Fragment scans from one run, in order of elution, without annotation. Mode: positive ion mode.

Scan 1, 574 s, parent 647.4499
117.0955 49
389.2538 57
447.2946 70
468.3000 41
563.3759 41
621.4216 50
623.3929 47
644.0936 100
644.4245 93
644.7678 56

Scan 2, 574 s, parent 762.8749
175.1380 68
389.2546 64
409.2697 74
438.2904 90
447.2936 92
467.3068 98
496.3330 100
525.3516 76
554.3734 63
737.5026 81

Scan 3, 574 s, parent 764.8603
380.2487 12
409.2680 14
438.2911 16
447.2936 12
467.3097 18
496.3311 14
525.3539 13
679.4585 11
737.5010 11
764.8609 100

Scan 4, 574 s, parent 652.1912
117.0944 2
380.2507 2
389.2516 3
648.7683 70
649.1021 100
649.4357 59
649.7701 27
650.1015 10
650.4329 4
652.1904 25

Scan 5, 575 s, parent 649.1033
117.0966 5
175.1369 5
380.2469 4
389.2528 7
439.2810 5
447.2926 7
563.3781 6
621.4207 5
647.4377 4
649.1042 100

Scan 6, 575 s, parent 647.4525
117.0960 58
175.1372 59
389.2536 73
447.2939 90
505.3362 55
563.3739 54
621.4195 57
643.7584 56
644.0978 100
644.4279 88

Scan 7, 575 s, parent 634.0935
117.0971 4
389.2546 6
447.2950 6
505.3372 5
563.3782 5
631.4114 10
631.6637 7
631.9143 6
632.1660 4
634.0946 100

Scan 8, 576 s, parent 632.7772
117.0958 95
175.1369 77
389.2543 100
447.2915 99
505.3355 76
563.3749 82
621.4174 49
629.4226 67
629.7545 82
630.4317 57

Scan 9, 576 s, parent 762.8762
117.0965 95
175.1382 74
409.2709 92
438.2898 91
447.2944 99
467.3125 99
496.3332 100
505.3371 79
679.4608 82
737.5043 80

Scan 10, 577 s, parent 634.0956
117.0969 4
389.2551 4
446.2888 3
447.2960 7
505.3376 4
563.3830 5
621.4229 4
631.4109 6
631.6635 4
634.0965 100

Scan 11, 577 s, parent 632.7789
117.0972 69
175.1370 54
389.2545 59
447.2947 100
505.3376 72
563.3799 69
621.4205 84
629.4211 65
629.7578 62
630.4284 72

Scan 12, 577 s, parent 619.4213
389.2585 6
419.2624 3
424.2763 3
447.2926 7
453.2928 4
505.3380 3
593.3856 3
616.1682 3
617.4153 4
619.4198 100

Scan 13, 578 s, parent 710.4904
117.0959 38
447.2910 32
505.3365 25
679.4608 23
706.8033 48
707.1411 80
707.4695 79
707.8077 59
708.1417 32
710.4850 100

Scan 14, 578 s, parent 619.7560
117.0973 3
371.2433 3
389.2576 4
419.2634 3
447.2975 7
505.3399 4
563.3771 5
617.4034 2
617.9117 3
619.7542 100

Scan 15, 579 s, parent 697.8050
117.0968 6
175.1384 4
233.1806 4
389.2545 5
447.2954 5
563.3818 4
621.4154 5
679.4597 5
695.4714 4
697.8053 100

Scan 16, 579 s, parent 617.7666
117.0969 41
389.2543 39
419.2650 45
447.2979 72
505.3390 50
563.3752 43
593.3889 35
615.4189 100
615.6739 71
615.9219 53

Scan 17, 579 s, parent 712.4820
389.2501 6
447.2968 9
505.3348 7
563.3708 7
709.7429 6
709.9894 7
710.2380 9
710.4836 32
710.7338 35
712.4794 100

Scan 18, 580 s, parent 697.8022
99.0863 4
117.0957 6
175.1378 4
389.2532 4
438.2889 4
447.2932 6
505.3385 5
621.4179 5
679.4555 4
697.8033 100

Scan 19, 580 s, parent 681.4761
117.0974 42
175.1383 47
677.7840 49
677.9570 44
678.1188 88
678.4575 95
678.7913 37
678.9429 42
679.2003 52
679.4554 100

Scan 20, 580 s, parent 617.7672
117.0956 40
366.2321 35
389.2537 50
424.2782 38
447.2947 72
505.3373 80
563.3771 34
615.4201 100
615.6696 92
615.9229 49

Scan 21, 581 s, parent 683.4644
380.2509 8
389.2553 6
447.2962 7
679.4595 7
680.4672 11
680.7195 16
680.9703 11
681.2227 6
681.4692 7
683.4609 100

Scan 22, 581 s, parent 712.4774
447.2917 7
505.3302 8
563.3737 7
709.4873 8
709.7366 9
709.9860 13
710.2382 17
710.4814 43
710.7302 66
712.4791 100

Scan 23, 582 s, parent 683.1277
117.0960 5
389.2538 5
447.2930 5
505.3336 6
563.3770 6
679.4602 5
680.4653 6
680.7203 9
680.9716 8
683.1275 100

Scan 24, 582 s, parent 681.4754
117.0954 56
175.1386 45
447.2971 52
505.3371 44
563.3786 49
677.7856 53
677.9628 50
678.1204 100
678.4518 88
679.4578 62

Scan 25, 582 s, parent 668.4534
117.0956 5
175.1373 3
389.2530 4
447.2926 6
468.2993 3
563.3782 4
621.4200 3
666.4524 3
666.7101 3
668.4517 100

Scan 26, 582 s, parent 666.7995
117.0962 18
389.2530 14
447.2959 17
505.3360 17
663.2003 54
663.4495 100
663.7006 60
663.7797 46
663.9539 24
664.1098 20

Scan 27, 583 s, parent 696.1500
117.0952 61
389.2556 58
447.2961 57
505.3371 44
563.3755 43
621.4194 54
679.4598 58
692.4611 49
692.7951 100
693.1291 79

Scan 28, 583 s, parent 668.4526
87.0501 4
117.0962 6
389.2538 4
410.2640 3
447.2961 4
505.3396 4
563.3780 4
621.4215 4
666.7035 3
668.4528 100

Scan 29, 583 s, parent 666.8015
117.0963 20
389.2538 17
447.2936 21
505.3401 20
621.4195 17
663.2031 43
663.4504 100
663.7035 50
663.7801 27
663.9524 23

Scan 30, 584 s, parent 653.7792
117.0956 5
389.2540 5
438.2909 5
447.2961 7
505.3362 5
563.3799 5
651.6956 5
651.9441 35
652.1935 52
653.7779 100

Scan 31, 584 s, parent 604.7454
375.2419 4
389.2567 3
402.2620 3
431.2858 4
433.2788 4
447.2935 4
460.3018 3
505.3420 5
563.3772 3
604.7442 100

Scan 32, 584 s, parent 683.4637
117.0955 11
403.2514 10
447.2964 9
505.3339 9
563.3759 9
680.4692 19
680.7203 24
680.9705 14
681.2231 11
683.4630 100

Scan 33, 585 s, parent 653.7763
117.0957 4
389.2543 5
446.2901 4
447.2936 7
505.3371 5
563.3785 4
651.7028 5
651.9415 29
652.1941 35
653.7765 100

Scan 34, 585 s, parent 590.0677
313.2015 3
389.2519 5
447.2938 4
467.3030 3
505.3366 3
563.3809 4
587.5508 8
588.3842 3
588.5516 4
590.0683 100

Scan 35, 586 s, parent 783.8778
117.0962 8
409.2706 14
438.2912 16
447.2951 9
467.3114 14
496.3329 10
496.8348 8
525.3517 10
554.3745 8
783.8766 100

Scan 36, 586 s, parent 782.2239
117.0965 68
409.2692 89
438.2905 90
447.2953 88
467.3134 75
496.3340 100
505.3364 81
525.3540 79
621.4189 67
679.4596 64

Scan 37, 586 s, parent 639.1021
117.0961 4
389.2522 4
409.2715 5
419.2642 4
438.2939 4
447.2949 5
505.3347 5
563.3755 4
621.4182 5
639.1019 100

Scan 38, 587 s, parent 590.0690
117.0965 3
331.2150 3
389.2506 5
409.2716 3
447.2975 8
505.3373 4
563.3784 4
587.5533 8
588.5530 4
590.0684 100

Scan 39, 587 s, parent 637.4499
117.0965 63
389.2542 67
424.2758 58
447.2981 82
505.3372 70
563.3770 71
621.4148 65
634.9180 71
635.1700 100
635.4192 88

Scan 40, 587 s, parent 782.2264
409.2705 73
438.2906 97
447.2948 69
467.3123 90
496.3321 82
505.3388 69
525.3538 75
563.3796 72
737.5026 75
780.5251 100

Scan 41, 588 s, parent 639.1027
117.0961 5
175.1387 4
361.2232 3
389.2570 4
419.2636 3
424.2785 3
447.2950 5
505.3399 4
563.3756 3
639.1031 100

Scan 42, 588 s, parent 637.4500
117.0960 52
389.2567 65
419.2668 54
447.2950 100
505.3393 70
563.3805 63
621.4160 61
634.9145 69
635.1734 51
635.4216 83

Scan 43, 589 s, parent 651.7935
117.0963 41
389.2559 41
438.2904 43
447.2988 63
467.3131 36
505.3369 46
648.4352 100
648.7700 62
649.1044 43
649.4294 43

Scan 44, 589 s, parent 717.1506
117.0962 7
175.1378 4
389.2535 5
409.2740 4
447.2957 4
505.3345 4
563.3748 5
621.4220 6
679.4637 4
717.1519 100

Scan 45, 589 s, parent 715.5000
117.0971 79
175.1368 58
447.2957 63
505.3399 58
563.3798 60
679.4669 52
711.8064 55
712.1457 89
712.4742 100
712.8120 52

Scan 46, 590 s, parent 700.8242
117.0963 58
175.1391 53
447.2976 55
505.3354 49
697.4655 100
697.8033 57
698.1377 56
698.4597 68
698.9660 60
699.2303 67

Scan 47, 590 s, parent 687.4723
117.0964 8
175.1390 9
389.2560 7
447.2935 7
468.3024 6
496.3350 5
505.3361 6
621.4177 7
679.4636 6
687.4664 100

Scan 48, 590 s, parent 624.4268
117.0972 3
389.2570 4
438.2908 3
447.2933 5
505.3429 3
549.3671 4
563.3793 3
607.4056 3
621.4215 7
624.4266 100

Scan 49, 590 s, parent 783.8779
409.2717 12
438.2905 11
467.3122 13
496.3325 11
525.3563 11
737.5056 9
780.1933 10
780.5253 20
780.8608 15
783.8789 100

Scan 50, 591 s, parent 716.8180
117.0965 10
157.1281 6
389.2527 6
425.2677 7
438.2897 6
447.2950 8
505.3412 6
621.4222 6
679.4672 8
716.8176 100

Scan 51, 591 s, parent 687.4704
117.0961 5
175.1378 5
389.2535 6
409.2735 5
410.2602 4
447.2958 6
505.3364 5
563.3799 4
679.4600 5
687.4662 100

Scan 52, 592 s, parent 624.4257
117.0961 3
409.2736 3
433.2796 4
447.2957 5
491.3207 3
505.3350 4
563.3835 4
607.4006 3
621.4192 7
624.4262 100

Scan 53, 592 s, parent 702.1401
447.2944 6
505.3374 7
698.9650 7
699.2288 7
699.4735 26
699.7241 39
699.9761 36
700.2268 19
700.4705 8
702.1422 100

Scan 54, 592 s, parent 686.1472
117.0967 89
157.1275 75
175.1385 78
389.2544 71
447.2946 93
505.3369 88
679.4623 74
682.4548 96
682.7922 99
683.1240 100

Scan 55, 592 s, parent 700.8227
117.0955 92
389.2540 62
447.2962 86
505.3362 70
621.4215 64
679.4568 66
697.4682 100
698.4543 94
698.9657 85
699.2300 81

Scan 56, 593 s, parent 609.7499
117.0974 4
389.2534 5
409.2694 4
438.2903 3
447.2944 6
467.3087 2
496.3330 2
505.3355 6
563.3817 4
609.7497 100

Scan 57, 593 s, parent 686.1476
117.0955 73
157.1277 60
175.1365 65
389.2555 57
447.2943 76
621.4211 71
679.4582 58
682.4458 59
682.7913 76
683.1221 100

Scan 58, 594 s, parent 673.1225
117.0954 5
175.1380 4
388.2462 4
417.2669 5
447.2940 6
505.3388 5
621.4197 5
669.9288 4
671.4394 4
673.1230 100

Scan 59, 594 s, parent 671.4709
117.0960 91
175.1375 73
389.2527 71
447.2937 94
505.3352 74
621.4152 59
668.1187 65
668.4479 100
669.4335 87
669.9379 83

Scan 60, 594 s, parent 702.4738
117.0952 6
389.2527 6
698.9633 6
699.2270 7
699.4737 37
699.7248 43
699.9728 46
700.2227 26
700.4719 13
702.4744 100

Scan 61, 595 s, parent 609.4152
117.0968 3
175.1366 3
389.2503 6
409.2677 2
438.2919 3
447.2948 6
467.3107 3
505.3376 5
563.3747 3
609.4144 100

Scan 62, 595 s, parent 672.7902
117.0964 5
175.1372 5
389.2537 5
417.2686 4
447.2942 7
475.3084 4
505.3332 6
563.3804 5
621.4194 5
672.7902 100

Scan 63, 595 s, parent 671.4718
117.0965 60
389.2528 71
447.2914 100
505.3368 91
563.3757 75
621.4199 61
637.4164 60
668.4522 62
669.4330 88
669.9332 57

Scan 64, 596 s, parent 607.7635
117.0964 53
380.2469 55
389.2542 77
409.2701 67
438.2908 49
447.2941 100
467.3140 54
496.3302 39
505.3373 67
563.3785 43

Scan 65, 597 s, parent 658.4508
117.0962 5
389.2525 4
419.2636 4
424.2756 4
447.2960 6
505.3370 4
563.3816 4
621.4206 4
651.4312 4
658.4504 100

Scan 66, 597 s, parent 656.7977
117.0966 100
419.2639 74
447.2962 97
453.2955 69
477.3071 62
505.3370 87
563.3802 70
621.4175 79
653.4398 66
653.7776 65

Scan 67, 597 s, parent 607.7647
117.0971 53
331.2136 39
380.2502 43
389.2507 60
409.2722 53
438.2897 49
447.2950 100
467.3152 51
505.3369 74
563.3822 93

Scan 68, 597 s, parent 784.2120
409.2715 12
438.2918 18
467.3120 16
467.8111 9
496.3346 16
525.3534 14
737.5043 14
780.5246 10
780.8624 9
784.2111 100

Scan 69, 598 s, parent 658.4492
117.0959 5
389.2571 4
419.2638 4
424.2763 4
447.2958 4
453.2980 4
505.3384 5
621.4199 4
655.6993 4
658.4493 100

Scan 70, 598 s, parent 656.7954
117.0963 78
389.2564 70
395.2561 61
447.2938 100
453.2976 58
477.3050 62
482.3196 66
505.3420 77
563.3787 68
651.4323 59

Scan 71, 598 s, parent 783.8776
389.2532 8
409.2704 10
438.2918 14
447.2946 8
467.3104 12
496.3325 11
525.3546 12
554.3751 9
780.5249 8
783.8770 100

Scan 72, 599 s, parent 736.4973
99.0855 3
117.0953 6
175.1369 4
447.2933 6
454.2904 4
483.3095 4
505.3331 4
563.3800 4
621.4223 4
736.4987 100

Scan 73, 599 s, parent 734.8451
117.0965 97
175.1386 92
233.1806 48
447.2928 60
563.3787 46
679.4556 56
731.1581 75
731.4861 100
731.8278 71
732.4953 48

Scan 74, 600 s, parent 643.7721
117.0957 5
389.2537 5
447.2919 5
640.4132 7
640.9296 17
641.1852 18
641.4342 21
641.6858 9
641.9402 8
643.7724 100

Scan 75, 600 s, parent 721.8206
117.0967 5
157.1282 4
175.1368 4
447.2919 4
461.2924 4
505.3337 5
519.3367 4
621.4186 4
679.4594 3
721.8216 100

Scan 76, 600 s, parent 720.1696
99.0859 49
115.0799 57
117.0954 70
175.1364 52
447.2940 57
505.3391 55
716.4828 54
716.8126 93
717.1485 100
717.4940 59

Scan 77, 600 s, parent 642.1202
117.0958 59
389.2527 54
431.2809 48
433.2794 71
447.2989 70
505.3389 48
621.4179 50
638.6699 62
638.9230 44
640.4131 100

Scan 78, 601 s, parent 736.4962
117.0965 5
175.1368 5
389.2538 5
447.2955 5
483.3076 4
505.3343 4
512.3325 4
563.3771 5
621.4208 5
736.4970 100

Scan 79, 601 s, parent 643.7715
117.0953 4
389.2524 4
447.2932 6
563.3783 4
640.9328 13
641.1827 15
641.4372 12
641.6891 7
641.9358 5
643.7712 100

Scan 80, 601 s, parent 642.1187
117.0966 65
389.2543 44
433.2788 52
447.2941 59
460.3038 42
505.3355 44
563.3781 42
621.4175 43
638.6732 48
640.4094 100

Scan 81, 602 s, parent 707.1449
117.0961 6
175.1387 4
389.2524 5
439.2819 5
447.2949 4
497.3209 4
505.3354 6
563.3760 4
679.4581 5
707.1458 100

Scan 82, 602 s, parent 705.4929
117.0957 81
175.1371 76
389.2525 55
447.2937 65
505.3370 78
679.4617 70
702.1338 100
702.4696 85
703.2288 60
703.4767 54

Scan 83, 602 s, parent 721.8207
99.0860 4
117.0964 7
157.1267 4
389.2520 6
447.2915 5
461.2935 4
563.3748 4
621.4174 4
679.4589 6
721.8201 100

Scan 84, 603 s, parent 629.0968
117.0967 5
389.2556 7
409.2713 5
438.2933 5
447.2946 8
467.3125 4
505.3372 6
563.3759 7
621.4200 6
629.0978 100

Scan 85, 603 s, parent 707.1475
117.0967 4
175.1392 4
389.2520 4
438.2917 4
447.2950 5
468.3015 4
497.3210 5
563.3773 4
679.4587 4
707.1464 100

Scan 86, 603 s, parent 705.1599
117.0963 100
175.1368 55
439.2807 52
447.2902 47
505.3371 54
563.3749 53
621.4229 58
679.4601 55
701.8031 79
702.1378 71

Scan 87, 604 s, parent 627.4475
117.0960 61
389.2525 100
409.2709 77
438.2913 54
447.2947 99
467.3112 48
496.3317 55
505.3375 86
563.3772 89
621.4185 92

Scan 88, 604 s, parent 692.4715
389.2530 4
446.2896 4
447.2926 5
505.3318 5
679.4611 5
688.7192 7
688.9703 16
689.2181 11
689.4657 8
692.4711 100

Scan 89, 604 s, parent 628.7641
380.2517 5
389.2552 6
409.2716 5
438.2910 5
447.2958 7
467.3142 5
505.3362 6
563.3781 6
621.4221 6
628.7636 100

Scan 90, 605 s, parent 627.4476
175.1366 44
389.2525 81
409.2716 61
438.2949 60
447.2969 98
467.3123 45
496.3344 42
505.3371 83
563.3801 68
621.4215 100

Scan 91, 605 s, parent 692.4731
117.0962 4
409.2696 4
447.2950 4
621.4221 4
679.4648 4
688.7226 4
688.9709 14
689.2219 8
689.4669 6
692.4734 100

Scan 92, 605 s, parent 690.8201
117.0964 21
409.2720 17
447.2931 20
505.3393 16
621.4202 16
688.2220 17
688.4692 70
688.7161 100
688.9702 83
689.2189 62

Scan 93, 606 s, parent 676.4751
117.0967 82
175.1377 64
438.2951 64
447.2954 78
467.3144 59
505.3367 68
563.3774 74
621.4219 65
673.4609 70
674.9430 100

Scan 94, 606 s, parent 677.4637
117.0967 8
409.2690 6
447.2959 6
496.3331 5
505.3402 5
621.4205 5
674.9491 5
675.1979 7
675.4510 6
677.4634 100

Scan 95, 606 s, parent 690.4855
117.0965 15
175.1369 17
389.2547 19
447.2949 23
505.3364 16
687.1315 16
687.4617 23
688.4683 67
688.7191 100
688.9705 74

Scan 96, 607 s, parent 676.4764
117.0967 72
409.2751 64
419.2639 71
438.2922 79
447.2968 97
467.3123 100
496.3327 61
505.3362 78
563.3807 64
621.4238 66

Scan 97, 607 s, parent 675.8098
117.0965 84
389.2547 69
419.2655 77
438.2905 77
447.2944 81
467.3101 68
496.3329 72
505.3398 66
563.3815 76
621.4221 100

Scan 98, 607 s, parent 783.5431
117.0961 12
409.2715 12
438.2923 13
467.3148 15
496.3356 14
525.3547 14
554.3779 11
679.4622 10
737.5090 10
783.5441 100

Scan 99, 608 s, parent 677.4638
380.2513 4
409.2719 4
438.2926 4
447.2972 6
467.3124 4
505.3388 4
621.4205 4
675.1979 4
675.4512 4
677.4622 100

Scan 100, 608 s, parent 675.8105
117.0966 91
175.1393 95
389.2546 89
409.2706 79
438.2897 100
447.2960 94
453.2961 78
467.3144 80
563.3805 81
621.4203 84

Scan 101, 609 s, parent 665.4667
447.2956 5
662.4523 10
662.7065 10
662.7882 87
662.9593 8
663.1229 100
663.2055 5
663.4568 65
663.7909 30
663.9348 15

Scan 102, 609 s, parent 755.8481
99.0866 4
117.0960 5
157.1267 4
175.1387 3
409.2719 3
447.2939 4
454.2880 4
563.3759 4
753.7657 4
755.8469 100

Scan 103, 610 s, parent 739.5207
117.0967 25
157.1286 20
735.8226 26
735.9985 48
736.1638 53
736.2449 44
736.4998 100
736.7498 54
736.9995 27
737.5023 28

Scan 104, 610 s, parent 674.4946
117.0971 76
175.1370 66
380.2511 62
389.2553 84
409.2720 57
438.2944 62
447.2970 100
467.3143 64
505.3358 59
621.4227 59

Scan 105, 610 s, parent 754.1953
99.0847 52
117.0957 95
157.1256 51
175.1381 100
233.1780 58
447.2965 53
563.3826 53
750.8373 64
751.1780 71
751.5038 52

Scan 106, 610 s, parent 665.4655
117.0971 3
438.2920 2
662.4541 4
662.7877 77
662.9623 2
663.1216 100
663.1978 2
663.4572 58
663.7897 31
663.9406 5

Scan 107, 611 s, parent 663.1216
117.0965 4
389.2533 6
409.2708 4
431.2822 4
438.2899 4
447.2962 6
460.3035 6
491.3232 5
505.3418 4
663.1213 100

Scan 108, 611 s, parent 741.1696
115.0810 3
117.0955 4
175.1370 5
403.2541 3
409.2695 4
461.2961 3
505.3363 3
725.4868 4
737.5016 4
741.1712 100

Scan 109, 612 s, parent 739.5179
117.0967 40
175.1380 34
725.4831 29
735.9960 42
736.1596 45
736.2504 80
736.4980 100
736.7469 27
737.0000 26
737.5008 38

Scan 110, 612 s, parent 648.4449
117.0963 5
175.1381 5
389.2566 7
409.2712 5
438.2911 6
447.2969 8
505.3342 7
563.3790 5
621.4174 8
648.4457 100

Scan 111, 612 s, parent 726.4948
117.0969 6
157.1296 4
175.1392 4
380.2490 4
389.2523 4
438.2886 5
447.2958 5
467.3133 4
724.9942 17
726.4951 100

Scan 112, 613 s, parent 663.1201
117.0969 5
389.2554 5
409.2711 4
433.2793 5
438.2889 4
447.2960 5
505.3392 5
563.3780 5
621.4201 5
663.1210 100

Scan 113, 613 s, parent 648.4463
117.0962 6
389.2545 7
409.2709 9
438.2921 5
447.2950 8
467.3126 8
505.3393 5
563.3757 6
621.4179 6
648.4448 100

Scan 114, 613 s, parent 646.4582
117.0959 61
389.2542 64
409.2691 61
447.2959 100
505.3369 64
563.3778 58
621.4187 62
643.4381 66
643.7709 58
644.4393 61

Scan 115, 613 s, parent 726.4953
117.0957 4
175.1368 4
438.2922 4
439.2792 3
447.2917 5
468.3029 4
505.3349 4
621.4184 4
724.9904 13
726.4952 100

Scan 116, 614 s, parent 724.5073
117.0963 81
175.1380 59
409.2684 39
467.3112 41
505.3351 41
621.4203 53
679.4630 39
721.1485 56
721.4869 100
721.8231 54

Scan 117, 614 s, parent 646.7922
117.0967 53
389.2532 69
409.2687 58
438.2901 67
447.2957 100
467.3112 50
505.3384 78
563.3792 66
621.4178 65
644.6908 60

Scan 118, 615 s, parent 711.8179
117.0964 5
446.2878 5
447.2958 5
504.3285 4
505.3371 4
621.4230 5
709.4876 6
709.7396 6
709.9907 5
711.8192 100

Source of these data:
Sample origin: Mus musculus
Acquired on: impact
This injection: time: day 14 post-infection; method: LC-MS C18 positive ESI, maXis Impact; latitude and longitude as deposited: 32.84 N, 117.26 W; material: feces; infection phase: post; health: Chagas disease (infected); extract: 50% methanol; treatment: Trypanosoma cruzi infection (CL+Luc)
